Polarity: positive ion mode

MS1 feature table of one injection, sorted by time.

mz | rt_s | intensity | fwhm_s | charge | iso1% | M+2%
583.426 | 965 | 5.0e1 | 8 | - | - | -
583.412 | 966 | 5.3e1 | 5 | - | - | -
584.403 | 966 | 5.2e1 | 4 | - | - | -
311.258 | 966 | 5.9e1 | 11 | - | - | -
625.336 | 967 | 5.5e1 | 4 | - | - | -
581.902 | 967 | 4.8e1 | 6 | 1 | 23 | -
683.435 | 967 | 4.6e1 | 10 | - | - | -
711.384 | 968 | 1.6e2 | 5 | 1 | 43 | 20
409.380 | 968 | 8.9e1 | 9 | - | - | -
710.370 | 968 | 5.3e1 | 5 | - | - | -
743.456 | 968 | 4.9e1 | 8 | - | - | -
529.394 | 968 | 4.6e1 | 5 | - | - | -
637.281 | 968 | 4.5e1 | 4 | - | - | -
710.381 | 968 | 4.4e1 | 6 | - | - | -
336.327 | 969 | 2.0e2 | 6 | 1 | 27 | -
559.884 | 969 | 6.0e1 | 6 | 2 | 60 | -
582.396 | 969 | 4.5e1 | 4 | - | - | -
653.302 | 969 | 1.3e2 | 4 | - | - | -
557.410 | 969 | 5.3e1 | 5 | - | - | -
815.531 | 969 | 4.9e1 | 3 | - | - | -
618.426 | 969 | 4.9e1 | 8 | - | - | -
317.210 | 970 | 6.9e1 | 10 | - | - | -
425.384 | 970 | 6.1e1 | 5 | - | - | -
489.353 | 970 | 4.9e1 | 8 | - | - | -
613.470 | 970 | 6.0e1 | 4 | - | - | -
570.511 | 971 | 2.0e2 | 8 | - | - | -
640.290 | 971 | 1.5e2 | 3 | - | - | -
601.427 | 971 | 1.3e2 | 11 | 1 | 41 | -
617.426 | 971 | 8.6e1 | 5 | - | - | -
549.296 | 971 | 6.0e1 | 5 | - | - | -
433.329 | 971 | 4.4e1 | 5 | - | - | -
599.416 | 971 | 1.2e2 | 7 | - | - | -
755.469 | 971 | 5.7e1 | 5 | - | - | -
391.283 | 971 | 5.5e1 | 7 | - | - | -
535.389 | 971 | 5.3e1 | 5 | - | - | -
551.288 | 971 | 5.3e1 | 4 | - | - | -
654.294 | 971 | 4.7e1 | 5 | - | - | -
229.145 | 971 | 4.4e1 | 5 | - | - | -
419.303 | 971 | 4.1e1 | 4 | - | - | -
102.129 | 972 | 9.7e1 | 59 | - | - | -
